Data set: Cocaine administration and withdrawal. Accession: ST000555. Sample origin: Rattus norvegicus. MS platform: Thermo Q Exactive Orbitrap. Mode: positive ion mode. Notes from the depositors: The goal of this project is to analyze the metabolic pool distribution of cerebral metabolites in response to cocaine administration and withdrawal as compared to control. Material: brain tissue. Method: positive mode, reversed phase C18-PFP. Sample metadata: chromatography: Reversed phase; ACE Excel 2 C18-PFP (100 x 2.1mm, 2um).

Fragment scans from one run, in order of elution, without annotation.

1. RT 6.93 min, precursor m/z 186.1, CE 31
77.0:72
95.0:119
97.2:27
100.1:28
104.1:124
110.1:421
111.2:68
120.0:142
123.2:200
125.1:44
126.2:48
138.5:50
139.2:153
140.1:58
141.1:44
142.1:31
143.0:191
149.1:63
150.5:45
151.2:110
153.1:46
154.1:27
157.2:142
158.2:42
167.1:715
168.2:410
169.1:999
170.1:980

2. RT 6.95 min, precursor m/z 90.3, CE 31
60.4:28
61.2:98
62.0:552
72.1:999
73.1:76

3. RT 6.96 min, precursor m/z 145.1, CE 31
85.1:160
98.3:42
99.1:297
102.0:85
103.2:24
127.0:999

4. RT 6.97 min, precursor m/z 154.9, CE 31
81.1:45
93.2:206
95.1:130
96.1:23
97.1:57
99.1:33
108.1:76
109.1:368
110.1:131
111.1:78
112.1:40
113.1:81
119.2:24
121.1:31
122.1:264
123.0:187
126.1:89
127.1:120
135.9:698
137.0:999
138.1:57

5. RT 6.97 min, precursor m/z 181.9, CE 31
133.1:485
134.1:999
135.1:423
136.1:73
148.9:52
153.1:31
154.1:90
162.0:34
163.2:155
164.0:384
165.0:29

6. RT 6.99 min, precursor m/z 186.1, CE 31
77.1:68
95.1:90
97.1:23
104.1:86
110.1:300
111.1:54
120.1:144
123.2:183
125.1:25
126.2:39
138.1:29
139.2:123
140.1:59
141.1:34
142.9:179
144.1:22
149.1:45
151.1:123
153.0:29
157.1:126
158.1:48
167.1:602
168.2:316
169.0:727
170.1:999

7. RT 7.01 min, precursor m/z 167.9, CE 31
81.1:30
95.1:28
97.2:36
105.1:61
107.2:91
108.1:32
109.1:40
111.1:32
121.0:372
122.1:110
123.2:108
124.2:33
125.1:87
126.2:55
131.1:27
135.0:26
136.1:37
137.1:29
139.0:288
140.1:186
141.1:24
149.1:555
150.0:999
151.1:137

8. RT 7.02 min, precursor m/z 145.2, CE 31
85.1:152
98.2:40
99.1:275
102.0:92
103.2:24
127.0:999

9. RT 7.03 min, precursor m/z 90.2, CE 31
60.4:41
61.5:138
62.1:484
72.1:999
73.1:84

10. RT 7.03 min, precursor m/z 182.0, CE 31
133.2:491
134.1:999
135.1:401
136.2:66
149.1:27
153.1:34
154.1:75
160.9:22
162.0:31
163.3:159
164.0:485
165.0:22

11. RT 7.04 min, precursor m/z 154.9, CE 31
71.2:25
81.2:23
93.2:215
94.1:21
95.1:132
97.2:48
99.2:38
108.0:69
109.1:424
110.2:109
111.2:56
112.1:35
113.2:80
119.2:31
121.1:30
122.2:246
123.1:83
126.2:97
127.2:103
136.0:861
137.1:999
138.1:58

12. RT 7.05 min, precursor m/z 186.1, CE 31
74.1:27
77.1:77
95.1:95
97.2:25
104.1:112
109.2:21
110.1:298
111.1:51
120.0:157
123.2:174
125.2:28
126.1:34
138.1:33
139.1:140
140.2:70
141.2:33
143.0:182
149.2:66
150.3:23
151.1:121
153.0:23
154.1:21
157.2:119
158.2:42
167.1:608
168.2:335
169.1:848
170.1:999

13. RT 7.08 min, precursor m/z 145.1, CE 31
85.2:170
98.2:42
99.1:280
102.0:93
103.1:21
117.0:22
126.1:51
127.0:999

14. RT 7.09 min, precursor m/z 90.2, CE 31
60.3:54
61.1:107
62.0:391
72.1:999
73.0:61

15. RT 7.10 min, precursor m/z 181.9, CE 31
133.2:501
134.1:999
135.1:426
136.2:55
150.1:20
153.1:39
154.2:90
161.0:20
162.0:35
163.3:172
164.0:448
165.1:25

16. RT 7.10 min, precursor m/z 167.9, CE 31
93.2:21
95.1:34
97.1:24
105.1:42
107.1:88
108.1:27
109.2:41
111.1:44
120.4:43
121.1:430
122.1:119
123.2:124
125.1:137
126.1:59
135.0:31
136.1:42
139.1:256
140.2:223
141.1:33
149.1:581
150.0:999
151.2:149

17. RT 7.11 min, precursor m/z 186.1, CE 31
77.0:68
95.1:80
100.1:22
104.1:85
110.1:395
111.2:60
120.0:129
123.1:189
125.2:39
126.2:50
138.1:32
139.1:151
140.1:73
141.1:36
142.3:39
143.1:164
144.0:26
149.2:52
151.0:184
153.1:42
157.1:139
158.1:59
167.1:674
168.3:443
169.1:796
170.0:999

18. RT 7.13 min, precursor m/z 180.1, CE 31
105.1:46
112.2:23
119.1:34
121.2:23
123.2:38
132.3:122
133.1:775
134.1:801
135.2:205
136.4:33
137.2:44
138.1:38
144.2:22
145.0:37
147.0:86
148.0:25
149.1:28
150.1:28
151.0:511
152.1:445
153.1:45
161.0:209
162.0:777
163.0:999
165.3:28
180.1:25

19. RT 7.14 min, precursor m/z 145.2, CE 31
85.1:181
98.3:40
99.1:270
102.1:90
103.1:27
127.0:999

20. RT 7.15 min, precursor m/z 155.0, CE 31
71.2:31
81.2:36
83.1:29
93.1:198
94.3:29
95.2:163
97.1:34
99.2:39
108.1:79
109.1:370
110.2:98
111.1:49
112.2:38
113.1:72
119.2:27
121.1:33
122.1:224
123.1:79
126.1:123
127.2:101
128.0:26
135.9:627
137.1:999
138.0:66

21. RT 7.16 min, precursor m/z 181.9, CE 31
123.2:26
133.1:483
134.1:999
135.1:381
136.1:52
153.1:36
154.1:77
162.1:38
163.2:176
164.0:460
165.0:23

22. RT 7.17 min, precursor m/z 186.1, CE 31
77.1:68
95.0:98
97.1:22
100.1:24
104.1:107
109.3:35
110.1:330
111.2:53
120.0:128
123.2:175
125.0:49
126.0:40
129.1:21
138.2:36
139.1:148
140.2:73
141.1:23
143.0:193
149.2:45
150.3:27
151.2:89
153.1:41
157.0:121
158.2:47
167.1:667
168.2:380
169.0:763
170.0:999

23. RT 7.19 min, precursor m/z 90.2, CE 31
56.8:21
61.5:194
62.2:434
72.1:999
73.2:75

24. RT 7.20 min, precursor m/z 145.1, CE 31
85.1:205
98.3:45
99.1:285
102.0:107
103.2:30
126.2:52
127.0:999

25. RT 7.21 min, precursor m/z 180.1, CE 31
105.2:52
112.2:33
119.2:23
120.1:26
121.1:29
123.2:33
132.1:100
133.1:803
134.1:715
135.1:180
136.2:20
137.1:53
138.1:28
144.3:24
145.1:38
146.9:66
148.0:47
149.0:20
150.1:25
151.0:489
152.2:360
161.0:303
162.0:889
163.1:999
165.1:26
180.1:23

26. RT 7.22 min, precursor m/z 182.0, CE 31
105.1:21
133.2:516
134.1:999
135.1:465
136.1:76
153.1:38
154.1:85
162.0:31
163.3:185
164.0:540
165.0:30

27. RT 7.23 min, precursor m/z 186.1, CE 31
77.1:62
95.1:94
97.0:26
104.0:99
110.0:374
111.2:52
120.0:123
123.2:186
125.1:35
126.2:35
138.1:32
139.1:131
140.1:77
141.2:21
142.9:195
144.1:23
149.1:59
150.2:22
151.1:92
153.0:42
157.1:169
158.1:52
167.1:700
168.3:357
169.1:896
170.1:999

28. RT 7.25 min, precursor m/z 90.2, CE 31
61.3:137
62.1:443
72.1:999
73.1:49

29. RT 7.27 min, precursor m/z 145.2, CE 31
85.1:199
98.2:40
99.1:270
102.1:102
103.1:29
117.1:26
127.0:999

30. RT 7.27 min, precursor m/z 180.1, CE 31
95.2:20
105.1:36
112.1:23
119.1:27
121.2:38
123.1:27
132.2:87
133.1:730
134.1:718
135.1:203
137.1:32
138.1:31
144.9:42
147.1:54
148.1:30
150.3:42
151.0:462
152.1:305
153.1:29
161.1:269
162.0:833
163.1:999
165.2:22
